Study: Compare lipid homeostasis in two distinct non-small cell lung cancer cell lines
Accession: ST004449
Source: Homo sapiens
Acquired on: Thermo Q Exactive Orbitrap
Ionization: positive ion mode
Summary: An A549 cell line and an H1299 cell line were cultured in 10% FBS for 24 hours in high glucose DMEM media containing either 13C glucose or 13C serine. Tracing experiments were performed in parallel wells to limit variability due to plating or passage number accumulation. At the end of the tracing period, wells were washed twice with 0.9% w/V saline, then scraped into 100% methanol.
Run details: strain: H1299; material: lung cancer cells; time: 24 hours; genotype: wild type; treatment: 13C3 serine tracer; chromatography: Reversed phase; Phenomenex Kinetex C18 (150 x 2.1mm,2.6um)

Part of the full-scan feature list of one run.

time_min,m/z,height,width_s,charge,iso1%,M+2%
1.45,308.0909,2.3e7,7,1,17,-
1.45,310.0970,1.5e7,6,1,8,4
1.45,595.1913,1.4e7,6,1,26,3
1.46,450.1272,2.2e6,6,1,15,4
1.50,270.0639,2.9e6,7,1,8,4
1.50,348.0699,1.9e6,8,1,12,-
1.50,433.1384,5.4e6,8,1,17,4
1.51,330.0727,6.2e6,9,1,19,5
1.51,291.1184,5.7e6,9,1,14,-
1.51,332.0792,4.5e6,8,1,9,4
1.51,331.1108,2.7e6,18,1,12,-
1.52,309.1287,2.8e7,9,1,12,1
1.52,310.0564,2.7e6,12,1,8,-
1.52,617.1730,2.4e6,9,1,19,4
1.52,273.1078,2.1e6,9,1,13,-
1.52,354.0612,1.8e6,10,1,8,-
1.53,258.1100,7.9e7,10,1,9,1
1.53,352.0545,2.8e6,11,1,16,4
1.53,455.1203,2.4e6,13,1,17,4
1.53,262.1282,1.8e6,10,-,-,-
1.55,332.0383,2.6e6,24,1,9,-
1.55,365.1052,2.2e6,25,1,11,-
1.56,374.0366,3.0e6,20,1,16,-
1.56,280.1384,2.1e6,9,1,11,-
1.56,376.0433,1.9e6,24,-,-,-
1.58,294.1544,2.9e6,10,-,-,-
1.58,254.8237,2.2e6,12,-,-,-
1.60,256.8209,3.0e6,12,-,-,-
1.60,276.1440,2.2e6,10,1,12,-
1.62,271.9646,2.4e6,21,1,7,-
1.70,442.8741,2.2e6,21,-,-,-
1.70,384.9154,2.4e6,24,-,-,-
1.70,444.8712,2.1e6,22,-,-,-
1.73,383.1157,3.1e6,26,1,16,-
1.77,393.2973,2.0e6,94,-,-,-
1.78,468.9156,2.2e6,25,1,12,20
1.79,260.9279,8.1e6,24,1,4,38
1.80,548.9218,2.2e6,24,-,-,-
1.81,408.9600,6.2e6,27,-,-,-
1.81,466.9186,3.8e6,24,-,-,-
1.83,490.9631,6.0e6,27,1,10,-
1.84,654.9693,1.9e6,24,-,-,-
1.85,280.0920,6.7e7,19,1,9,-
1.85,296.0659,4.1e7,21,1,9,7
1.85,355.0462,2.1e6,25,-,-,-
1.87,572.9662,3.7e6,26,-,-,-
1.88,424.9339,2.4e6,21,-,-,-
1.88,492.9601,1.8e6,27,1,15,-
1.89,448.1429,2.6e6,16,-,-,-
1.89,326.0561,2.0e6,28,1,13,-
1.90,506.9371,2.2e6,21,1,10,-
1.91,515.0077,1.3e7,27,-,-,-
1.91,679.0137,2.1e6,21,1,21,-
1.92,597.0108,5.7e6,25,-,-,-
1.93,433.0045,1.6e7,35,-,-,-
1.93,362.0949,4.9e6,14,1,12,-
1.93,448.9784,4.6e6,25,-,-,-
1.93,270.0016,3.4e6,40,-,-,-
1.95,530.9816,3.3e6,21,-,-,-
1.95,340.0717,2.0e6,26,-,-,-
1.96,268.9983,5.1e7,41,-,-,-
1.96,366.9753,3.2e6,27,-,-,-
1.98,351.0013,7.7e6,39,-,-,-
1.98,284.9723,1.4e7,27,1,6,7
2.39,297.0825,3.7e6,111,1,6,13
4.27,516.2990,3.5e6,6,1,31,4
4.28,480.2779,9.7e6,6,1,30,4
4.28,498.2884,3.3e6,6,1,28,5
4.28,538.2809,2.9e6,7,1,29,5
4.29,533.3257,3.0e6,6,1,29,4
4.64,533.3258,6.6e6,5,1,29,5
4.64,480.2779,4.7e6,5,1,30,4
4.64,498.2885,4.1e6,5,1,29,5
4.64,516.2992,4.1e6,5,1,29,5
4.64,538.2810,3.2e6,5,1,28,4
4.64,462.2673,2.8e6,5,1,29,4
4.99,516.2089,7.3e6,8,1,28,8
5.67,343.2955,1.2e7,6,1,21,2
5.67,365.2775,3.0e6,6,1,20,3
5.81,321.1495,1.9e6,7,1,17,1
5.87,304.2999,2.0e7,8,1,24,2
5.89,301.2852,3.3e6,7,1,17,1
5.92,430.8883,2.1e6,7,1,8,75
6.10,335.1650,4.0e6,8,1,19,5
6.10,330.2097,2.5e6,7,1,18,5
6.14,708.4897,2.1e6,5,1,37,8
6.17,664.4634,2.6e6,5,1,34,7
6.21,546.3088,3.7e6,5,1,26,5
6.22,620.4370,2.7e6,5,1,34,7
6.23,489.2984,5.3e6,6,1,23,3
6.27,355.2243,1.8e6,6,1,19,-
6.28,371.3156,4.3e6,249,-,-,-
6.28,576.4107,2.6e6,5,1,29,6
6.29,399.2506,2.9e7,6,1,20,2
6.29,267.1719,9.1e6,6,1,14,1
6.31,361.2220,5.0e6,6,1,20,2
6.33,532.3846,2.3e6,5,1,30,5
6.33,498.2851,1.9e6,6,1,20,3
6.34,458.2925,2.6e6,6,1,23,3
6.39,279.1591,2.1e6,11,1,17,-
